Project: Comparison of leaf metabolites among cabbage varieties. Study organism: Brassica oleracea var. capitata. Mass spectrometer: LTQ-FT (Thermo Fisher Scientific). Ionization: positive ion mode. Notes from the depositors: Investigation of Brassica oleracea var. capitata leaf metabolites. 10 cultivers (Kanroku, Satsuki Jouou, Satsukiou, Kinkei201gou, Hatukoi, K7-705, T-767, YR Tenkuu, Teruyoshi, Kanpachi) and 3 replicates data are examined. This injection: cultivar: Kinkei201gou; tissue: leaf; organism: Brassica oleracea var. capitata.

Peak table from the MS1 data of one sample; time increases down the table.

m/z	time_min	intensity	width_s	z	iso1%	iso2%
718.574	48.03	3.0e4	52	-	-	-
597.487	48.03	2.9e4	401	-	-	-
345.282	48.03	1.4e4	23	-	-	-
714.474	48.03	9.8e3	29	-	-	-
717.603	48.03	9.4e3	48	-	-	-
726.326	48.06	1.0e4	120	-	-	-
784.587	48.06	1.0e4	23	-	-	-
381.035	48.09	4.8e4	68	-	-	-
1139.697	48.09	9.2e3	31	-	-	-
382.029	48.12	2.9e4	12	-	-	-
327.271	48.12	2.4e4	23	-	-	-
729.447	48.12	1.3e4	29	-	-	-
1139.582	48.12	1.2e4	19	-	-	-
1319.769	48.12	1.1e4	77	-	-	-
716.553	48.16	3.8e4	21	-	-	-
378.018	48.16	1.3e4	8	-	-	-
740.484	48.16	1.1e4	15	-	-	-
641.271	48.16	9.6e3	23	-	-	-
1065.636	48.16	7.8e3	23	-	-	-
818.413	48.19	1.8e4	44	-	-	-
726.346	48.22	1.2e4	27	-	-	-
709.449	48.22	1.2e4	33	-	-	-
610.296	48.22	9.2e3	12	-	-	-
376.021	48.25	2.3e4	16	-	-	-
716.598	48.25	1.6e4	43	-	-	-
537.149	48.25	1.4e4	106	-	-	-
716.510	48.25	1.2e4	52	-	-	-
1423.023	48.25	1.1e4	10	-	-	-
1124.537	48.25	9.2e3	76	-	-	-
738.549	48.29	1.2e4	25	-	-	-
716.535	48.32	3.6e4	54	1	46	-
1022.770	48.32	9.2e3	15	-	-	-
308.000	48.35	3.4e4	15	-	-	-
714.507	48.38	5.7e4	99	-	-	-
716.584	48.38	2.5e4	54	-	-	-
1123.534	48.38	1.4e4	66	-	-	-
811.902	48.38	1.0e4	27	-	-	-
556.173	48.42	2.2e4	36	-	-	-
628.171	48.42	9.7e3	17	-	-	-
310.002	48.42	8.3e3	13	-	-	-
381.028	48.42	7.8e3	54	-	-	-
381.035	48.45	4.3e4	19	-	-	-
378.018	48.45	1.8e4	16	-	-	-
311.995	48.45	1.0e4	15	-	-	-
378.048	48.45	9.1e3	42	-	-	-
726.332	48.45	7.8e3	21	-	-	-
266.232	48.48	2.1e4	45	-	-	-
376.022	48.48	1.8e4	17	-	-	-
235.173	48.48	1.3e4	84	-	-	-
377.047	48.48	1.2e4	15	-	-	-
703.213	48.51	1.0e4	46	-	-	-
308.000	48.54	3.3e4	23	-	-	-
1118.764	48.54	1.0e4	23	-	-	-
871.574	48.54	9.6e3	35	-	-	-
1139.850	48.54	7.9e3	56	-	-	-
628.195	48.58	5.6e4	395	-	-	-
1324.840	48.58	1.2e4	42	-	-	-
698.448	48.61	5.0e4	21	1	50	-
381.035	48.61	4.2e4	11	-	-	-
309.997	48.61	2.8e4	21	-	-	-
663.411	48.61	1.8e4	28	1	55	-
608.268	48.61	1.4e4	9	-	-	-
688.492	48.61	1.1e4	19	-	-	-
1137.835	48.61	1.0e4	21	-	-	-
1065.638	48.61	9.5e3	17	-	-	-
702.473	48.64	7.8e3	22	-	-	-
380.027	48.67	2.3e4	13	-	-	-
1134.746	48.67	1.2e4	36	-	-	-
685.507	48.67	9.2e3	34	-	-	-
1021.767	48.70	1.7e4	15	-	-	-
377.047	48.70	1.2e4	30	-	-	-
710.449	48.70	1.0e4	19	-	-	-
1102.616	48.70	8.8e3	37	-	-	-
382.029	48.73	3.2e4	45	-	-	-
327.271	48.73	2.5e4	40	-	-	-
381.035	48.76	4.4e4	33	-	-	-
574.491	48.76	1.2e4	35	-	-	-
497.111	48.76	1.1e4	61	-	-	-
810.938	48.76	1.1e4	53	-	-	-
712.488	48.76	8.7e3	23	-	-	-
235.165	48.79	1.2e4	59	-	-	-
1127.689	48.79	7.7e3	11	-	-	-
1139.571	48.83	1.3e4	45	-	-	-
345.282	48.83	1.2e4	11	-	-	-
697.480	48.83	1.1e4	47	-	-	-
708.435	48.83	1.1e4	32	-	-	-
685.497	48.83	8.8e3	15	-	-	-
714.473	48.83	7.9e3	9	-	-	-
630.191	48.89	1.4e4	13	-	-	-
1293.756	48.89	1.4e4	58	-	-	-
359.759	48.92	9.7e3	13	-	-	-
327.271	48.98	2.5e4	15	-	-	-
729.526	48.98	1.4e4	37	-	-	-
1140.702	48.98	7.9e3	46	-	-	-
379.044	49.01	1.4e4	13	-	-	-
359.751	49.01	1.2e4	20	-	-	-
610.306	49.04	8.1e3	19	-	-	-
308.000	49.07	3.4e4	20	-	-	-
1139.694	49.07	1.5e4	26	-	-	-
726.471	49.07	1.0e4	41	-	-	-
641.270	49.07	9.2e3	46	-	-	-
382.029	49.10	2.8e4	9	-	-	-
469.354	49.10	2.5e4	106	-	-	-
731.462	49.10	1.2e4	46	-	-	-
269.812	49.10	1.0e4	20	-	-	-
1140.577	49.10	1.0e4	134	-	-	-
382.035	49.10	8.2e3	9	-	-	-
782.571	49.13	3.5e4	116	-	-	-
1125.610	49.16	1.4e4	40	-	-	-
685.497	49.16	1.0e4	15	-	-	-
376.021	49.19	1.7e4	13	-	-	-
345.282	49.19	1.4e4	51	-	-	-
235.185	49.19	1.3e4	30	-	-	-
716.524	49.19	1.2e4	24	-	-	-
728.367	49.19	9.4e3	28	-	-	-
381.042	49.19	7.7e3	9	-	-	-
1101.768	49.22	1.3e4	102	-	-	-
1139.584	49.22	1.2e4	33	-	-	-
352.259	49.22	1.1e4	22	-	-	-
1114.733	49.22	1.0e4	16	-	-	-
628.172	49.22	8.8e3	35	-	-	-
495.114	49.26	3.3e4	55	-	-	-
1319.767	49.26	1.4e4	40	-	-	-
266.232	49.29	2.1e4	18	-	-	-
640.287	49.29	8.7e3	11	-	-	-
599.504	49.29	8.6e3	24	-	-	-
309.997	49.35	2.9e4	33	-	-	-
380.026	49.38	1.7e4	14	-	-	-
1118.764	49.38	1.5e4	56	-	-	-
409.274	49.38	1.2e4	14	-	-	-
1139.735	49.38	9.5e3	16	-	-	-
308.000	49.41	3.4e4	20	-	-	-
377.046	49.41	1.3e4	15	-	-	-
1220.782	49.41	1.0e4	31	-	-	-
1146.755	49.41	9.2e3	31	-	-	-
1124.722	49.44	3.2e4	51	-	-	-
585.412	49.44	9.4e3	9	-	-	-
765.571	49.44	8.3e3	31	-	-	-
382.029	49.47	3.0e4	22	-	-	-
425.215	49.47	2.4e4	11	-	-	-
376.021	49.47	2.3e4	18	-	-	-
998.770	49.47	1.7e4	56	-	-	-
850.253	49.47	1.1e4	29	-	-	-
235.186	49.47	1.0e4	38	-	-	-
769.453	49.47	9.7e3	16	-	-	-
702.537	49.47	7.5e3	29	-	-	-
309.997	49.50	2.7e4	9	-	-	-
1083.688	49.53	5.3e4	233	-	-	-
764.515	49.53	3.9e4	36	1	54	-
765.496	49.53	2.7e4	36	-	-	-
825.547	49.53	2.1e4	29	-	-	-
747.489	49.53	1.8e4	11	-	-	-
598.491	49.53	1.2e4	11	-	-	-
1119.768	49.53	9.4e3	25	-	-	-
864.584	49.56	3.8e4	29	1	73	-
1218.777	49.56	3.4e4	137	-	-	-
826.560	49.56	3.3e4	112	-	-	-
1101.614	49.56	1.6e4	151	1	65	-
307.227	49.56	1.2e4	24	-	-	-
335.258	49.56	1.1e4	17	-	-	-
585.429	49.59	3.7e4	29	-	-	-
778.547	49.59	2.7e4	27	1	43	-
1020.754	49.59	2.5e4	31	-	-	-
586.432	49.59	2.4e4	22	-	-	-
747.468	49.59	2.1e4	33	1	42	-
586.442	49.59	1.4e4	18	-	-	-
1134.746	49.59	1.4e4	27	-	-	-
769.471	49.59	1.4e4	33	1	42	-
803.563	49.59	1.2e4	13	-	-	-
1042.784	49.59	1.1e4	31	-	-	-
831.573	49.59	1.1e4	17	-	-	-
747.539	49.59	1.1e4	20	-	-	-
764.492	49.62	5.2e4	36	-	-	-
626.478	49.62	3.9e4	34	-	-	-
824.545	49.62	3.8e4	27	-	-	-
585.441	49.62	2.1e4	33	-	-	-
729.494	49.62	1.6e4	40	-	-	-
1185.171	49.62	1.3e4	40	-	-	-
1139.693	49.62	9.4e3	26	-	-	-
726.466	49.62	7.8e3	13	-	-	-
1355.780	49.65	5.0e4	38	-	-	-
1494.003	49.65	2.4e4	27	-	-	-
599.409	49.65	2.3e4	42	-	-	-
1183.667	49.65	2.2e4	42	2	136	-
785.461	49.65	2.2e4	38	-	-	-
567.440	49.65	1.5e4	27	-	-	-
1496.011	49.65	1.5e4	15	-	-	-
627.482	49.68	2.7e4	29	-	-	-
802.560	49.68	2.1e4	59	-	-	-
783.574	49.68	2.0e4	89	-	-	-
817.559	49.68	2.0e4	31	-	-	-
764.568	49.68	1.8e4	29	-	-	-
747.522	49.68	1.5e4	36	-	-	-
769.447	49.68	1.3e4	31	-	-	-
308.000	49.71	3.3e4	31	-	-	-
1122.536	49.71	2.9e4	31	1	84	70
1021.768	49.71	2.3e4	58	-	-	-
1041.780	49.71	2.0e4	26	-	-	-
827.564	49.71	1.9e4	95	-	-	-
703.213	49.71	1.4e4	25	-	-	-
